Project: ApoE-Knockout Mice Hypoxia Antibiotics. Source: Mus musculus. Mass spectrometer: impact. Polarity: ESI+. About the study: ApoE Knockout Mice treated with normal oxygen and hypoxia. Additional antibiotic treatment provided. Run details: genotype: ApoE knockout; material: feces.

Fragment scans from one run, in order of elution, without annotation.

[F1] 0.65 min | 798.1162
680.1956 41
650.0865 48
623.0305 63
622.0886 68
622.0236 237
527.0890 44
507.5058 48
504.8490 41
441.2018 45
426.0667 41
387.1048 51
312.9925 40
304.1913 40
265.1234 40
256.9196 49
177.1028 58
175.1187 40
161.0792 210
160.0762 999
143.0669 44
140.9761 44
136.0638 44

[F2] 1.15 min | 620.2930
602.0250 44
558.0154 345
541.0084 113
540.0056 999
478.9784 51
477.9900 399
475.9936 245
457.9835 80
455.9868 208
415.9727 122
413.9771 126
393.9700 219
353.9592 58
351.9601 99
331.9536 116
311.9481 53
292.9218 53
291.9402 83
289.9427 85
287.9488 56
269.9372 49
125.9944 56

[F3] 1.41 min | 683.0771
665.2963 60
623.0327 218
622.0280 999
621.8358 87
571.3118 79
540.0020 118
533.1988 79
529.7581 79
525.2303 58
512.8947 92
484.1485 81
478.0075 84
457.1335 81
455.9917 71
433.2313 52
353.9788 123
332.1065 81
316.0227 79
289.9386 89
214.0952 92
168.0682 84
149.0156 81

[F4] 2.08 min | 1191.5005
1112.5465 55
1111.5415 94
1093.5276 36
1032.5896 69
1031.5847 126
1015.5776 37
1014.5783 76
1013.5733 105
517.2993 45
516.2969 145
500.2881 52
499.2902 171
498.2864 619
482.2771 65
481.2805 201
480.2768 627
478.2602 56
464.2675 78
463.2697 285
462.2669 999
338.2584 43
337.2519 91

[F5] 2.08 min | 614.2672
536.2337 27
498.2871 47
481.2804 49
480.2764 195
464.2669 102
463.2690 305
462.2664 999
352.1567 29
338.2551 106
337.2520 415
320.2466 36
319.2419 126
241.1959 33
229.1570 23
227.1794 45
227.1431 107
213.1641 54
209.1328 46
208.0643 95
199.1459 41
185.1318 26
126.0211 104

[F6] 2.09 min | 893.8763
517.2985 21
516.2992 73
500.2916 34
499.2903 60
498.2872 295
482.2776 46
481.2798 155
480.2757 450
479.2646 20
478.2617 53
465.2712 21
464.2684 94
463.2706 353
462.2662 999
460.2509 26
338.2553 70
337.2517 258
335.2354 22
319.2410 44
227.1437 32
208.0634 35
126.0227 37

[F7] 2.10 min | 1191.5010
1112.5425 52
1111.5428 63
1093.5369 48
1033.5854 34
1032.5857 91
1031.5857 110
1015.5804 51
1014.5814 102
1013.5735 136
995.5641 37
517.3003 51
516.2972 161
500.2886 61
499.2898 202
498.2878 717
482.2776 66
481.2788 275
480.2766 857
464.2668 72
463.2689 323
462.2667 999
337.2523 111

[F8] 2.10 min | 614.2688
536.2292 32
498.2843 57
481.2784 50
480.2755 175
464.2674 73
463.2690 272
462.2668 999
338.2546 95
337.2525 381
320.2460 30
319.2426 124
295.2057 32
241.1958 30
227.1791 36
227.1431 85
213.1648 54
209.1324 65
208.0634 81
199.1474 37
185.1325 32
159.1173 35
126.0219 92

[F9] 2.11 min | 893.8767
596.2457 22
516.2962 76
500.2869 20
499.2912 79
498.2859 256
482.2792 43
481.2777 115
480.2767 399
478.2606 45
465.2626 31
464.2660 90
463.2691 311
462.2659 999
460.2524 36
338.2538 54
337.2518 273
319.2411 66
241.1960 20
227.1430 31
209.1328 24
208.0639 27
126.0212 49

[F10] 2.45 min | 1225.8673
817.5795 27
392.2870 29
391.2841 136
375.2799 26
374.2776 187
373.2746 999
356.2670 99
355.2641 490
337.2530 40

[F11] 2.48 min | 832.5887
447.2727 41
430.2639 53
429.2596 300
425.3047 58
424.3043 167
408.2812 235
407.2780 733
391.2798 84
390.2703 292
389.2681 999
374.2766 57
373.2717 196
372.2612 181
371.2579 629
356.2646 66
355.2612 198
354.2508 231
353.2473 944
336.2407 47
335.2367 173
271.1694 67
245.1536 61

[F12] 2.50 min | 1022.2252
818.5826 24
817.5804 34
407.2784 25
393.2888 22
392.2867 127
391.2841 602
375.2798 31
374.2770 204
373.2740 999
357.2694 21
356.2664 135
355.2632 599
337.2522 68
159.1172 23

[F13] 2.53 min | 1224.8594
818.5836 54
817.5791 95
408.2810 35
407.2786 125
393.2900 30
392.2871 179
391.2843 751
390.2701 27
389.2677 94
375.2790 32
374.2773 214
373.2742 999
372.2604 22
371.2581 92
356.2665 121
355.2635 514
353.2471 59
337.2526 59

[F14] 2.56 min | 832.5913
431.2746 82
430.2588 82
429.2602 609
427.2435 113
425.3086 74
424.3047 184
408.2818 177
407.2795 756
392.2862 66
391.2811 319
390.2717 308
389.2677 946
374.2781 106
373.2730 655
372.2620 264
371.2580 999
356.2665 110
355.2617 454
354.2502 296
353.2472 939
343.2644 73
335.2378 149

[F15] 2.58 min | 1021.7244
817.5817 47
408.2854 42
407.2775 101
392.2863 141
391.2832 506
390.2726 46
389.2681 138
375.2817 54
374.2762 369
373.2733 999
372.2620 44
371.2577 115
357.2710 40
356.2649 188
355.2636 649
354.2502 52
353.2484 91
343.2637 49
337.2550 80
335.2370 36
319.2452 35
301.1565 42

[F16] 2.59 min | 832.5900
427.3247 20
426.3211 80
391.2834 70
374.2768 169
373.2741 999
371.2579 30
356.2666 48
355.2636 260
337.2524 22

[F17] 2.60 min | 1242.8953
819.5857 29
818.5831 109
817.5808 219
799.5696 42
431.2764 37
427.3242 70
426.3217 300
392.2878 20
391.2845 87
375.2805 23
374.2778 227
373.2752 999
356.2665 23
355.2636 93

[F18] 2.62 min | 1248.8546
841.5671 53
840.5668 166
839.5605 287
820.5890 52
819.5870 157
818.5833 191
817.5790 83
450.2894 50
449.2867 173
433.2834 44
432.2795 253
431.2771 999
428.3258 98
427.3247 261
426.3210 301
392.2886 72
391.2831 89
375.2794 133
374.2773 529
373.2740 685
356.2671 137
355.2634 188

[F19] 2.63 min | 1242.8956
834.6045 23
819.5875 29
818.5833 134
817.5808 276
800.5732 25
799.5709 44
431.2766 41
427.3246 130
426.3220 576
424.3047 22
392.2882 22
391.2841 92
375.2802 26
374.2773 194
373.2749 999
356.2665 52
355.2640 229

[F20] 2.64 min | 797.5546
391.2793 21
390.2719 45
389.2671 129
374.2758 164
373.2732 582
372.2600 36
371.2563 116
357.2736 38
356.2655 265
355.2628 999
354.2508 35
353.2469 130
337.2517 55
335.2374 44
319.2430 33
261.1837 27
247.1708 53
245.1546 42
221.1542 21
213.1635 34
161.1329 27

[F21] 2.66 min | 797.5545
390.2708 46
389.2686 149
374.2769 116
373.2726 473
372.2631 47
371.2567 147
357.2717 45
356.2661 216
355.2634 999
354.2506 35
353.2465 110
343.2619 31
337.2519 53
335.2387 49
319.2410 32
261.1859 25
247.1686 44
245.1534 36
231.1781 25
213.1664 31
161.1331 24
147.1156 34

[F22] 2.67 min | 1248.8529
841.5642 74
840.5647 188
839.5605 270
819.5853 206
818.5865 204
817.5768 120
450.2923 87
449.2882 160
433.2821 74
432.2800 340
431.2765 999
429.2632 98
428.3272 98
427.3228 391
426.3195 386
392.2902 100
391.2829 94
375.2810 128
374.2778 749
373.2733 668
356.2670 181
355.2632 270

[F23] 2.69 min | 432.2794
432.2802 999
430.2580 178
415.3159 269
413.3047 128
357.2760 168
271.1987 126
255.2085 130
227.1776 124
203.1447 122
203.1146 130
189.1640 107
175.1524 107
159.1165 159
149.1309 115
147.1204 311
145.1053 143
135.1180 229
133.1019 231
131.0861 107
119.0843 126
113.0948 136
107.0873 126

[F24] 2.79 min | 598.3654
305.1812 31
304.1729 44
303.1709 112
182.1075 22
181.1064 182
180.1031 999
124.0770 22

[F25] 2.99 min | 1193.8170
805.5378 21
804.5413 41
803.5436 130
431.2761 67
415.2776 61
414.2694 300
413.2656 999
411.2494 32
408.3174 24
392.2871 24
391.2793 35
373.2690 24

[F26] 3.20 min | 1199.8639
809.5772 21
808.5743 74
807.5712 151
434.2960 56
433.2922 208
417.2867 29
416.2851 228
415.2824 999

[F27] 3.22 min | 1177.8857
786.5945 77
785.5919 171
767.5801 27
393.3002 22
376.2931 49
375.2904 244
359.2854 33
358.2833 364
357.2806 999
357.2401 37
339.2690 79

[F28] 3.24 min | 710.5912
320.3070 24
319.3033 210
318.3005 999
301.2928 50
300.2900 201
283.2826 30
282.2805 141

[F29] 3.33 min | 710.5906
707.4232 45
378.1850 30
357.2775 156
319.3018 280
319.2505 38
318.2998 999
318.2116 33
317.2134 34
316.2861 25
301.2904 61
300.2904 263
300.2233 28
299.2037 29
283.2818 53
282.2787 161
252.2724 28
243.2082 31
222.2272 33
210.1405 29
203.1779 30
149.0579 34
129.0692 26

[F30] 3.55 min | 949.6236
519.3234 24
518.3204 51
498.3459 65
497.3422 308
496.3386 999
478.3286 85
459.2481 27
185.0777 29
184.0739 383
104.1075 187

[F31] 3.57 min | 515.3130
478.3282 48
460.2504 123
459.2475 999
415.2228 51
314.2773 35
313.2738 279
216.9809 25
184.0737 36
164.9930 23
146.9824 230
104.1072 393
86.0956 27

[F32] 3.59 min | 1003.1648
993.6735 27
992.6744 55
991.6698 134
599.4427 22
520.3197 21
519.3239 152
518.3206 578
510.3514 35
508.3366 46
505.3445 31
504.3424 52
498.3424 46
497.3428 247
496.3398 999
478.3311 82
460.2506 60
459.2478 207
185.0787 27
184.0740 330
104.1075 356

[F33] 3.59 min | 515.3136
478.3281 48
460.2517 112
459.2482 999
415.2204 25
314.2767 27
313.2743 255
216.9810 22
184.0742 31
146.9827 300
104.1074 365
86.0967 22

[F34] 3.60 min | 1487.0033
994.6786 30
993.6770 77
992.6707 262
991.6699 471
599.4392 39
518.3233 33
498.3440 48
497.3425 285
496.3395 999
478.3284 47
184.0731 98
104.1071 117

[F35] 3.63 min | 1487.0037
1013.6618 68
994.6816 33
993.6781 56
992.6730 246
992.5559 26
991.6719 462
991.5281 31
991.4324 26
599.4398 43
519.3198 46
518.3228 162
510.3509 22
498.3416 45
497.3418 294
497.2511 22
496.3399 999
478.3276 49
184.0763 137
104.1073 149

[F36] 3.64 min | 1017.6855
1017.6845 110
1014.6577 32
524.3602 21
523.3588 96
522.3544 350
520.3314 28
519.3235 111
518.3210 233
498.3450 24
497.3425 108
496.3398 504
478.3283 31
460.2509 48
459.2485 107
185.0772 53
184.0745 999
104.1068 168

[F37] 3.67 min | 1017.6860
1017.6855 130
1014.6530 31
1013.6510 29
544.3350 30
524.3629 24
523.3585 111
522.3547 297
520.3276 36
519.3238 133
518.3210 226
504.3450 42
498.3424 28
497.3408 126
496.3382 663
478.3235 27
460.2483 43
459.2473 145
186.0787 21
185.0772 75
184.0744 999
146.9819 21
104.1071 193

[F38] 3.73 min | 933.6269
546.3429 51
545.3308 83
544.3347 198
522.3539 104
518.3270 65
504.3370 88
503.3292 43
502.3244 128
498.3459 63
497.3430 249
496.3377 999
486.2670 51
485.2655 125
478.3295 105
444.2583 43
443.2422 69
438.2958 49
193.0982 45
185.0810 88
184.0744 543
105.1101 83
104.1078 367

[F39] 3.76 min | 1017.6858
1017.6888 220
545.3430 68
544.3387 388
523.3598 321
522.3542 925
518.3235 101
510.3529 64
504.3469 84
502.3323 49
497.3466 195
496.3383 837
496.2785 134
485.2661 81
480.3452 61
478.3275 104
443.2496 58
339.2675 50
258.1076 54
184.0746 999
146.9857 69
104.1070 365
86.0932 62

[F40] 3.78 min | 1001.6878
1001.6901 168
545.3334 66
544.3393 132
532.3396 45
524.3584 84
523.3576 427
522.3545 999
519.3221 56
518.3258 68
505.3374 52
504.3396 107
502.3232 59
485.2647 44
482.3541 92
481.3463 267
480.3440 779
443.2547 69
258.1160 41
240.1007 47
185.0766 65
184.0752 416
104.1070 255

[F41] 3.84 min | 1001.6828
1001.6819 123
545.3322 138
544.3355 124
532.3384 145
525.3619 81
524.3586 109
523.3601 278
522.3546 999
518.3148 81
510.3445 119
504.3437 123
502.3316 78
496.3367 87
486.2625 86
485.2629 70
482.3597 124
481.3447 97
480.3434 554
474.2615 60
184.0742 443
107.0780 56
104.1065 284

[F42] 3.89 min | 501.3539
501.3532 999
498.3408 34
483.3484 32
459.2457 36
443.2513 147
438.2961 35
419.3203 33
353.2452 31
337.2470 43
314.9372 32
300.0555 30
279.1565 34
253.2054 33
187.1169 36
185.0765 38
184.0742 53
143.0290 29
125.0015 41
116.0921 37
110.1077 29
104.1058 82
85.1043 40

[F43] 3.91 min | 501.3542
501.3536 999
444.2577 45
443.2509 122
399.2183 35
362.1103 36
260.0928 42
249.1180 35
244.1367 35
219.0564 33
215.1277 34
193.0899 37
186.0800 37
185.0822 63
184.0748 100
181.9730 37
151.0744 34
133.1047 33
124.9756 47
117.0768 33
104.1091 46
104.0824 36
86.1002 40

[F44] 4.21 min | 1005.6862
546.3525 46
526.3773 52
525.3746 339
524.3710 999
507.3631 26
506.3595 58
184.0741 389
104.1076 114

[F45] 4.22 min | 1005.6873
546.3527 56
526.3763 53
525.3740 341
524.3705 999
506.3598 64
185.0794 27
184.0743 409
104.1069 156

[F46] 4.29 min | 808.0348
805.5213 53
805.0373 45
549.3535 50
548.3634 89
547.3551 275
546.3522 841
546.2618 67
543.8306 52
543.3359 47
524.3723 49
514.2988 42
489.2870 116
488.2826 222
488.2321 52
487.3387 46
487.2794 999
443.2493 70
341.3081 145
184.0753 101
146.9825 108
104.1069 541
86.0973 43

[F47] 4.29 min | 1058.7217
1049.7310 37
1048.7334 50
1047.7358 144
548.3604 35
547.3575 211
547.2833 31
546.3521 748
538.3853 43
526.3788 85
525.3754 322
524.3698 999
524.2774 40
518.3207 30
507.3576 31
506.3580 87
489.2809 40
488.2848 128
487.2787 316
341.3046 49
185.0787 44
184.0745 347
104.1065 357

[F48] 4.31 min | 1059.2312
1049.7407 45
1048.7266 104
1047.7334 197
1047.6727 105
628.4653 43
548.3552 60
547.3546 347
546.3516 999
546.2725 49
538.3846 63
536.3745 38
526.3829 41
525.3760 243
524.3715 959
506.3627 54
488.2753 88
487.2757 350
301.1466 58
185.0782 44
184.0740 334
104.1074 498
103.9383 36

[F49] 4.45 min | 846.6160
548.3578 47
547.3543 299
546.3519 999
489.2866 21
488.2818 172
487.2795 698
341.3054 21
146.9810 27
104.1070 343
86.0974 21

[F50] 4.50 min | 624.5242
622.0288 996
558.0146 47
541.0065 33
540.0060 165
477.9888 70
475.9929 32
455.9883 38
415.9753 24
413.9772 27
393.9723 31
325.2617 29
324.2586 213
323.2561 999

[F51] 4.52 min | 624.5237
622.0290 999
558.0145 59
540.0055 148
477.9894 62
475.9938 37
455.9872 34
415.9742 22
413.9759 26
393.9710 42
351.9614 25
331.9539 27
324.2586 104
323.2556 393
289.9450 21

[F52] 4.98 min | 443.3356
443.3330 999
441.4145 43
440.4038 66
431.2622 36
382.2974 42
342.3293 37
340.3178 229
302.3123 35
296.7704 36
285.2709 43
284.2644 43
283.2640 208
257.1882 37
251.1657 38
176.9951 65
165.0932 58
147.1143 40
102.0912 82
99.0792 48
97.0637 43
95.0884 37
85.0547 41

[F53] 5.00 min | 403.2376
403.2386 293
388.2119 311
387.2081 153
375.2109 182
374.1968 276
373.1901 999
359.1738 169
347.1761 232
345.1596 299
332.1480 194
319.1443 232
228.1374 474
216.1379 393
215.1291 153
213.1162 409
202.1208 364
198.0938 263
188.1062 987
187.0991 343
176.1063 140
174.0926 445
173.0862 207

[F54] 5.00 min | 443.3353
443.3345 999
441.4138 63
440.4067 86
385.3499 43
341.3205 87
340.3191 352
300.2887 133
285.2659 71
284.2648 116
283.2643 225
271.1465 47
261.1292 59
179.0687 43
176.9921 93
158.0957 44
149.0876 49
136.0780 54
102.0876 43
99.1186 47
97.0598 45
86.0953 42
81.0712 69

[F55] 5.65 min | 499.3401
499.3352 999
482.3307 49
455.3472 52
354.2053 48
343.2304 52
339.3419 57
307.2599 49
276.2064 48
275.1385 55
267.1346 49
264.2587 45
209.1635 46
203.1942 48
184.0762 298
183.0788 48
177.1645 45
146.0599 51
143.0099 51
130.0689 45
125.0002 51
107.0883 51
86.0948 43

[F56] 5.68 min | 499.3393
499.3399 999
497.3204 115
482.3252 64
431.2208 70
427.2267 70
403.3598 66
329.3002 64
314.2837 90
313.2396 78
307.1929 74
256.9008 82
238.2208 66
198.2234 76
185.1703 64
184.0750 292
179.0648 70
155.1053 70
151.0769 64
144.1362 88
124.9896 62
106.0645 74
93.0680 66

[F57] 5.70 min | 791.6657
736.6104 44
731.4885 61
657.4751 48
486.3613 45
449.3504 48
448.3583 142
427.3536 80
426.3433 391
425.3356 766
408.3310 314
407.4118 53
407.3269 785
385.0705 52
342.9795 41
332.0904 58
198.9613 39
186.0821 52
185.0740 216
184.0730 999
146.9818 93
129.0737 41
104.1088 60

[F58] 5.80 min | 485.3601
485.3543 999
483.3788 171
482.3742 66
342.3105 58
341.3098 47
341.2026 62
322.2734 88
321.2772 179
313.2680 64
300.1557 64
266.1369 55
264.2801 62
247.1550 64
231.2133 72
205.0807 86
202.1285 66
187.0748 66
140.0699 72
104.1109 92
101.0633 78
98.9832 66
91.0428 70

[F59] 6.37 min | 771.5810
769.5658 24
768.5345 31
760.5865 28
723.5002 37
711.4892 27
651.4042 25
599.4952 26
586.4783 27
577.5186 40
565.5282 26
564.5109 33
339.2138 24
239.2209 22
186.0777 24
185.0762 103
184.0740 999
166.1044 22
165.0928 26
146.9839 134
123.1171 24
105.1089 27
104.1065 22

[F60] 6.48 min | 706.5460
563.4908 68
545.4971 63
544.4927 212
528.4874 79
527.4876 141
526.4769 222
508.4734 71
318.3000 51
300.2916 187
283.2773 57
282.2813 214
264.2703 134
252.2664 49
244.2335 63
239.1625 49
216.1426 57
185.0813 167
184.0741 999
173.0094 49
165.1588 60
98.9841 59
90.0594 57

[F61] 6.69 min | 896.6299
574.5303 90
573.5275 334
572.6985 48
572.5236 433
556.5266 51
555.5185 325
554.5128 999
537.5066 56
536.5058 143
518.4949 69
318.2987 92
314.2701 49
300.2885 265
283.2804 114
282.2785 347
272.2575 120
265.2554 71
264.2711 137
252.2652 45
140.0723 59
121.1059 45
97.1011 45

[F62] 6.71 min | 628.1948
429.0872 183
373.0841 225
360.0337 225
359.0266 420
357.0659 312
356.0709 673
355.0703 999
304.0148 174
303.0204 293
301.0597 176
299.0620 912
287.0081 169
286.0096 164
285.0110 509
281.0484 272
268.9783 174
267.0000 333
225.0443 626
224.0653 314
223.0645 776
167.0561 141
115.0855 209

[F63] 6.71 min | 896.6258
696.3869 54
574.5289 88
573.5274 345
572.5246 724
568.2607 50
555.5173 290
554.5139 999
537.5085 71
536.5037 314
506.4954 62
318.2985 51
314.2604 56
301.2967 53
300.2824 92
283.2584 96
282.2776 465
273.2602 60
272.2581 92
264.2710 117
252.2635 74
247.2398 51
234.8246 50
